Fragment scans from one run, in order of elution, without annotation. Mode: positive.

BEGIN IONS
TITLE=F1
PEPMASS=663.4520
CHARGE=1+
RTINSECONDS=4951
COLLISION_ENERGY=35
495.391 45
496.385 44
551.293 370
552.341 432
606.787 48
607.390 653
608.335 999
646.561 31
END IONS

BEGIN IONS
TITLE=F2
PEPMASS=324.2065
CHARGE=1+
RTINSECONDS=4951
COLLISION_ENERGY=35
212.154 31
268.163 999
END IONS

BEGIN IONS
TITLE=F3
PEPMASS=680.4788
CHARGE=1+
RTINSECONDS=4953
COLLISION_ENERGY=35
412.477 162
421.977 174
451.527 136
468.483 195
479.811 113
507.608 149
547.004 140
566.552 191
590.497 210
619.936 122
621.653 174
622.852 141
634.400 210
636.910 257
637.643 122
640.010 230
645.225 150
648.232 113
656.593 190
659.458 238
662.261 999
663.195 510
END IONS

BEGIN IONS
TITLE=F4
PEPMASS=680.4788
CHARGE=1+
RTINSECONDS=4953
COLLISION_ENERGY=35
331.658 256
397.303 268
417.266 385
429.162 295
463.164 300
507.619 253
521.452 326
541.105 321
550.314 316
594.516 372
607.314 402
615.108 413
621.074 409
625.216 279
626.330 353
635.270 295
635.894 254
637.804 248
645.458 418
662.708 999
663.328 538
664.088 581
END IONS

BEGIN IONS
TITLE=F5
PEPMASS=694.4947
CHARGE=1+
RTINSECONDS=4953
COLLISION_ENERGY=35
607.347 72
662.908 52
663.516 999
END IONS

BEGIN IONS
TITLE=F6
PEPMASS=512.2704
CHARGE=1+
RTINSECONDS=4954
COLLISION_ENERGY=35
292.363 130
340.348 201
344.379 134
349.180 136
363.755 129
380.334 164
384.044 143
390.344 284
396.251 301
419.915 189
427.106 144
449.330 318
451.060 190
453.248 259
455.754 127
456.746 150
465.891 415
468.262 145
475.853 324
493.355 140
494.388 999
503.841 231
END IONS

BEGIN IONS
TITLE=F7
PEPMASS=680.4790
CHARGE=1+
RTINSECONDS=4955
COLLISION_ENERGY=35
325.298 189
391.689 174
423.444 179
429.523 167
432.367 247
433.660 215
514.910 321
525.412 220
535.717 205
577.184 319
580.548 180
618.464 176
620.753 175
623.566 294
635.036 308
645.294 449
656.307 234
657.433 374
661.833 999
662.516 918
663.442 624
665.456 261
END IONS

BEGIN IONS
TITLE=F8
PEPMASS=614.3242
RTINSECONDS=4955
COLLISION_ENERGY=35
285.024 87
286.856 122
311.230 90
312.000 94
331.169 98
380.657 75
381.400 83
385.147 122
413.188 104
509.677 92
516.151 104
568.404 264
569.239 111
570.223 82
573.072 442
579.131 152
582.768 77
584.840 117
595.450 812
596.284 999
597.195 87
606.406 223
END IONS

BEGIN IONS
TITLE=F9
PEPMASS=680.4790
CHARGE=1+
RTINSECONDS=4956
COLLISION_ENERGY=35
378.114 241
389.406 239
393.471 327
427.318 252
449.476 220
453.474 185
490.789 189
511.660 243
580.978 177
596.282 385
603.029 359
623.094 181
627.504 253
635.074 356
640.200 535
643.406 260
645.459 210
658.148 360
662.990 491
663.640 999
664.560 240
673.330 331
END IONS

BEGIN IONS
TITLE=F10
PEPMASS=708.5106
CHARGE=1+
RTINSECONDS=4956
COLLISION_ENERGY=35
607.435 200
663.423 999
690.612 37
END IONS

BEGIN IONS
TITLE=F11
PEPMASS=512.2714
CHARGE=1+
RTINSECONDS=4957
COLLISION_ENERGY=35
192.906 179
196.208 182
266.281 268
267.201 422
271.162 403
322.318 261
353.933 213
368.191 213
379.702 190
426.126 179
437.324 312
449.318 626
451.457 352
452.493 409
458.391 209
463.376 386
467.406 204
476.282 372
493.703 315
494.516 999
495.455 648
500.524 247
END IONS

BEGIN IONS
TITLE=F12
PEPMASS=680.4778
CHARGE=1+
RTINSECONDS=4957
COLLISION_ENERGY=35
294.108 99
399.653 181
429.397 114
430.476 104
448.797 260
512.816 145
563.391 150
589.418 155
613.860 178
621.400 203
626.704 98
630.856 216
634.778 125
635.849 143
640.245 189
644.824 97
645.588 259
651.436 193
661.579 275
662.737 254
663.409 999
664.555 266
END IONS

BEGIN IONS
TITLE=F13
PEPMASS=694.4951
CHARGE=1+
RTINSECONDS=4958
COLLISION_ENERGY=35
607.358 73
663.384 999
676.518 39
END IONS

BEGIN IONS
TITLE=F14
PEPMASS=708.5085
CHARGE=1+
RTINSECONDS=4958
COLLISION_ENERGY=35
607.299 140
663.451 999
END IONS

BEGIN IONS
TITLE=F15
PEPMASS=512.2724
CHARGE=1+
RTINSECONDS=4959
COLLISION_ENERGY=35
296.206 204
323.238 280
337.226 235
340.411 175
351.111 213
366.133 251
369.312 204
389.021 161
397.315 302
398.390 218
409.290 180
424.241 269
451.823 224
456.311 191
463.431 294
466.486 237
476.287 354
477.864 173
482.931 180
484.174 420
494.402 999
495.542 348
END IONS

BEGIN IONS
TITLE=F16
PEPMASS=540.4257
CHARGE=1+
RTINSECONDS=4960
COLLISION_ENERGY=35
283.284 128
340.367 999
END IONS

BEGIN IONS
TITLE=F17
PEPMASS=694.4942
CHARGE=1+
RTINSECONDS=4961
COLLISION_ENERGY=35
607.249 96
663.464 999
END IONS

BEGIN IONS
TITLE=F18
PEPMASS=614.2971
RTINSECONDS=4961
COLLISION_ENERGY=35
415.386 226
418.230 256
421.392 188
511.136 144
514.241 174
530.602 147
535.073 160
539.936 134
553.448 191
554.680 164
567.677 412
570.577 530
572.242 206
573.291 370
578.067 258
579.393 192
581.427 163
586.013 173
590.947 224
593.449 133
595.935 999
596.620 863
END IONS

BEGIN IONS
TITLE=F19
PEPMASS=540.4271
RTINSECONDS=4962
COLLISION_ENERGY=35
283.198 89
340.347 999
522.237 46
523.146 33
END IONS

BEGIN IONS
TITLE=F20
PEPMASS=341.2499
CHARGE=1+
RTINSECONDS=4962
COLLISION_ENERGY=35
135.133 62
147.050 46
161.089 39
217.265 36
231.195 32
247.230 63
248.277 62
306.300 30
323.262 822
324.318 999
END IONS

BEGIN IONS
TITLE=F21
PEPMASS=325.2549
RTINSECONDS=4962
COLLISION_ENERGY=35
171.043 43
185.079 32
213.186 33
247.279 89
268.204 212
269.160 999
307.309 261
END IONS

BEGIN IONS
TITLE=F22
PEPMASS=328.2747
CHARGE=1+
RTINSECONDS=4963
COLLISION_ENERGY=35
129.041 36
142.932 37
214.058 42
228.179 30
249.262 65
250.228 48
282.287 51
286.827 36
292.116 34
309.185 156
310.268 999
311.096 44
END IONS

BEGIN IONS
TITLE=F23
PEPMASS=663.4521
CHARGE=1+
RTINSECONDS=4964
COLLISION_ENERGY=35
495.408 51
551.320 543
607.344 999
END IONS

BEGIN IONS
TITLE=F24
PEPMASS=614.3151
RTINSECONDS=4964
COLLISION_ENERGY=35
323.969 142
339.337 217
349.250 189
352.246 256
385.288 221
387.349 187
469.485 161
483.324 145
525.610 170
527.060 264
553.312 355
558.599 225
560.822 192
569.264 191
572.267 221
573.253 162
590.181 140
591.636 235
595.574 999
596.276 470
597.355 272
604.803 399
END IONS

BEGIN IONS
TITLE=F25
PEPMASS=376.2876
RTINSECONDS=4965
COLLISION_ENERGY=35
193.146 70
223.029 181
251.831 125
253.248 78
256.019 67
272.139 114
276.239 138
298.186 70
309.324 143
325.968 73
331.249 102
332.815 84
334.684 372
340.227 88
341.386 757
345.892 79
347.299 145
355.206 290
358.418 999
359.358 398
366.652 123
370.000 118
END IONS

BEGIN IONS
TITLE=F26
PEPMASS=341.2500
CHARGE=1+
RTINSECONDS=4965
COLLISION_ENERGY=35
135.097 50
149.023 34
161.013 44
217.184 36
247.277 50
248.302 42
323.281 808
324.278 999
END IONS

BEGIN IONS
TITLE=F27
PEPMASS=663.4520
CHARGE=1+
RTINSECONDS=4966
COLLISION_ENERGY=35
495.405 57
551.316 495
607.351 999
END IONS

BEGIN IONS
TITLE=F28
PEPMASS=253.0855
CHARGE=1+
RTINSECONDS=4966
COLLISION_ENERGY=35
95.080 50
122.933 46
129.012 75
150.932 999
154.170 48
165.174 52
168.045 37
175.127 65
177.110 44
179.101 32
182.050 35
192.920 43
195.179 59
197.138 96
211.214 61
217.253 116
225.268 162
234.102 73
235.236 214
238.132 205
END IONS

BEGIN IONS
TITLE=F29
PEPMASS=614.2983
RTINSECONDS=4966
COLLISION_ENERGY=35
337.075 173
369.151 146
377.965 145
397.277 128
443.356 133
467.325 161
523.297 131
524.799 160
537.974 210
553.674 516
561.407 251
567.802 128
568.661 406
570.523 180
573.276 561
577.562 247
582.472 234
589.962 331
595.499 636
596.185 999
596.852 269
597.628 303
END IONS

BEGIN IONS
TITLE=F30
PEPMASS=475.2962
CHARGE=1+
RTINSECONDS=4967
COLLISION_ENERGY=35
363.153 393
419.210 999
457.391 38
END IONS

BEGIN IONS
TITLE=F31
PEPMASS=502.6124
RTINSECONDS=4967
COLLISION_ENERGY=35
209.061 53
296.301 57
302.946 60
322.928 80
349.327 69
354.934 67
391.733 60
401.182 176
427.805 63
430.114 49
433.842 171
440.894 57
448.465 57
449.256 55
453.311 110
456.333 210
457.355 133
458.863 160
484.391 999
485.330 562
486.280 62
493.652 184
END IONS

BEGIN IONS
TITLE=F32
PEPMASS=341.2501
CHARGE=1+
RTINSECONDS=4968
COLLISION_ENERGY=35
121.045 44
135.130 40
323.262 999
END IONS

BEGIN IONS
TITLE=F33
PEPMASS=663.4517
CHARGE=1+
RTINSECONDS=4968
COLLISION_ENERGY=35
495.335 70
551.325 508
607.413 999
END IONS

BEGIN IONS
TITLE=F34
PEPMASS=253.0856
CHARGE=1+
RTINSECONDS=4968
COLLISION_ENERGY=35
102.961 35
129.043 95
151.049 999
152.095 92
167.135 37
175.210 31
179.134 32
185.036 51
193.029 37
195.044 55
197.153 63
198.894 40
206.926 47
211.269 77
217.164 39
223.992 35
225.185 146
235.169 341
238.112 179
END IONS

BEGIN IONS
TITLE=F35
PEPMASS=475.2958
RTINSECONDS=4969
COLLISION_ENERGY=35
363.284 331
419.150 999
457.425 37
END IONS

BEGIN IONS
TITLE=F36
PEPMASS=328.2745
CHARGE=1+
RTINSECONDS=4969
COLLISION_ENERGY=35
128.983 38
214.224 52
250.312 79
282.268 39
292.321 41
310.291 999
END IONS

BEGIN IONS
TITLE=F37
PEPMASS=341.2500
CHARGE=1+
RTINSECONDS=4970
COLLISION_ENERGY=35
121.031 34
135.045 46
149.062 30
247.165 64
323.237 999
END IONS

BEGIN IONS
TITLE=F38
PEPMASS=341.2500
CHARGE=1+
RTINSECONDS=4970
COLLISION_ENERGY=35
247.198 32
307.234 58
324.359 319
325.241 999
END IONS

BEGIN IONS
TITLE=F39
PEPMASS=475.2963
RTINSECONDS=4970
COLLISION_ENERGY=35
363.169 362
419.171 999
END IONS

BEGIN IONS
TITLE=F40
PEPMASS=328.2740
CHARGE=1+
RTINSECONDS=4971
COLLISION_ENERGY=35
129.034 50
130.128 33
143.108 30
144.111 33
214.140 46
227.128 37
228.088 34
249.275 42
250.311 68
282.340 60
286.850 59
310.293 999
END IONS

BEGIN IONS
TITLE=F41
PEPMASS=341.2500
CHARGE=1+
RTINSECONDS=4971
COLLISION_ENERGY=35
121.060 69
135.106 68
147.063 34
149.095 39
161.015 41
175.104 36
217.159 39
323.369 868
324.299 999
341.248 33
END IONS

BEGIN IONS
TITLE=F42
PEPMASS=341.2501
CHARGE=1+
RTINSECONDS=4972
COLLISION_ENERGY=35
121.094 44
135.117 46
231.175 31
247.268 63
323.249 999
END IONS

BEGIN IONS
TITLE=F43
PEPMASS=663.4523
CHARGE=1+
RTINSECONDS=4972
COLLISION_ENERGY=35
495.364 77
496.376 68
551.301 490
552.418 619
607.409 925
608.456 999
646.382 34
END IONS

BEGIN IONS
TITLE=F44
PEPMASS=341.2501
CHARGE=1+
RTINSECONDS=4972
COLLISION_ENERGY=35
307.233 61
325.340 999
END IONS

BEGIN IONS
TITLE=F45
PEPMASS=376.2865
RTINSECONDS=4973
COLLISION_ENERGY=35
123.161 126
147.939 104
179.088 110
186.156 98
272.985 182
275.200 97
284.290 273
290.310 112
316.158 106
319.164 108
319.905 98
327.313 358
330.176 189
333.158 130
335.004 309
340.183 211
341.236 683
357.668 603
358.340 999
359.265 292
364.271 157
366.827 649
END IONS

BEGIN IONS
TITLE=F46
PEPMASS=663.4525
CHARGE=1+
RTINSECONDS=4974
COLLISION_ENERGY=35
495.319 55
496.496 54
551.400 482
552.325 446
607.380 999
608.357 883
END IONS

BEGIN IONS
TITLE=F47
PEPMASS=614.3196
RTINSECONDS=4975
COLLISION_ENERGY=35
235.192 128
307.132 210
325.353 238
331.271 148
337.156 126
375.765 201
410.123 203
495.812 159
535.106 114
541.902 135
551.327 117
553.679 194
554.572 205
564.342 147
567.684 498
573.055 151
577.607 116
581.916 382
595.468 999
596.328 651
597.542 484
600.758 192
END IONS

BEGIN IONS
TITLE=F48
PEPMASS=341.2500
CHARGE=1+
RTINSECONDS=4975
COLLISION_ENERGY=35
247.249 34
307.326 67
325.275 999
END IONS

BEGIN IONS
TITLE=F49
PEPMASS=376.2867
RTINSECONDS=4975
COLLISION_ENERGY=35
199.198 100
242.785 120
264.030 83
287.123 93
293.284 95
314.732 98
317.095 194
318.379 100
323.382 117
326.936 179
328.935 90
329.874 182
330.870 278
334.344 138
335.076 236
341.334 566
348.320 248
353.264 125
354.751 224
358.347 999
359.212 328
373.056 95
END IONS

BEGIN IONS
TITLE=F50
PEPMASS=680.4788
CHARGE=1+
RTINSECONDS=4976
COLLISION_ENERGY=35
369.215 114
391.378 74
453.341 87
464.025 72
489.744 69
518.379 71
523.527 121
526.296 174
535.918 90
561.215 178
563.701 103
568.605 94
572.896 168
594.763 181
606.392 109
635.258 81
644.203 205
652.739 127
656.469 142
661.506 444
662.379 999
667.065 144
END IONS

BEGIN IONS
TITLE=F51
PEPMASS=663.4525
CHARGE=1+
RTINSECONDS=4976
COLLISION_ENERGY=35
495.400 53
496.455 36
551.324 562
552.352 402
607.372 999
608.411 935
END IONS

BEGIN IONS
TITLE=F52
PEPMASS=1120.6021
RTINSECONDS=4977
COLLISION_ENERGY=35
778.280 432
778.928 443
871.142 475
960.528 453
963.708 421
990.183 999
1004.344 111
1103.025 325
END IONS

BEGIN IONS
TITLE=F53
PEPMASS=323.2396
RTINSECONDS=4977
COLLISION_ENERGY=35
95.036 92
107.020 99
121.089 99
135.162 139
143.036 166
149.164 193
157.056 110
163.209 110
165.029 152
168.982 153
171.050 169
183.110 168
239.169 145
245.284 245
263.275 114
265.253 159
267.276 118
282.219 101
287.242 172
295.282 103
305.257 999
314.325 120
END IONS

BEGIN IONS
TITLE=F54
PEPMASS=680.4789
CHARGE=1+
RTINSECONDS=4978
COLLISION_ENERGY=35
380.216 96
394.759 134
410.261 160
416.422 110
446.062 180
450.717 101
487.173 96
535.861 148
542.230 107
583.593 374
592.207 186
617.581 148
634.365 115
636.689 355
644.858 161
648.441 117
649.306 123
661.927 830
662.810 999
663.605 108
665.606 105
671.058 221
END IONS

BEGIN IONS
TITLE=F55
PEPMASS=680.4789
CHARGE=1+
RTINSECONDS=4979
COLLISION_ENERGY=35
231.235 283
405.177 135
465.542 131
467.372 141
485.888 148
515.333 135
527.453 194
548.435 166
552.690 198
610.531 250
622.463 180
623.270 360
635.156 168
637.320 134
638.970 147
640.393 185
645.025 211
645.920 137
649.765 286
662.660 434
663.417 999
664.868 218
END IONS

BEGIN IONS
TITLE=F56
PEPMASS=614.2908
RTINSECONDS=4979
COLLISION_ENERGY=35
289.243 132
315.330 160
364.227 96
381.051 239
436.227 114
453.695 96
466.287 94
513.745 176
540.498 109
549.684 206
555.366 234
559.283 93
567.468 225
568.208 183
569.506 158
572.713 225
578.522 232
595.048 388
596.293 999
597.062 136
599.275 103
605.836 207
END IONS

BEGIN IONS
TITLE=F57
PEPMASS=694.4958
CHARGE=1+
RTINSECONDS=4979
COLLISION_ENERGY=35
607.438 42
608.489 61
663.363 474
664.430 999
676.937 57
677.769 49
END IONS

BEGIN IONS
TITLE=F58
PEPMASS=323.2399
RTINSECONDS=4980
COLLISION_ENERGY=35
104.996 93
108.978 107
121.038 133
135.071 162
149.171 100
163.154 84
169.141 134
181.028 93
183.032 175
197.037 99
205.193 89
227.201 120
239.178 117
245.174 179
247.189 338
263.293 85
265.188 107
277.241 155
279.177 90
287.196 122
305.271 999
308.200 173
END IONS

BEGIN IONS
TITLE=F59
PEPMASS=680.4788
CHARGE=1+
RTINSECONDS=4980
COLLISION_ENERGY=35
376.313 168
388.385 165
391.859 177
430.935 169
486.136 149
519.245 134
530.383 294
576.851 159
581.974 178
599.046 212
610.122 228
618.795 130
620.287 237
621.490 406
634.314 276
636.516 184
637.536 206
642.473 486
644.215 143
661.995 946
662.674 999
672.941 143
END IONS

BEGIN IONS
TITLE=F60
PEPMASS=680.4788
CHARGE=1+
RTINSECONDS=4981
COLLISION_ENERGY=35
249.203 96
326.134 103
477.527 87
493.394 96
509.076 105
527.616 157
579.725 88
584.775 117
593.151 73
600.954 122
609.430 93
620.455 93
627.619 97
635.021 210
645.360 95
648.997 76
653.922 79
657.771 109
662.941 163
663.554 999
664.374 283
672.256 76
END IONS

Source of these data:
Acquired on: LTQ-FT (Thermo Fisher Scientific)
This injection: blank injection
Dataset: LC-MS analysis of parsley
Accession: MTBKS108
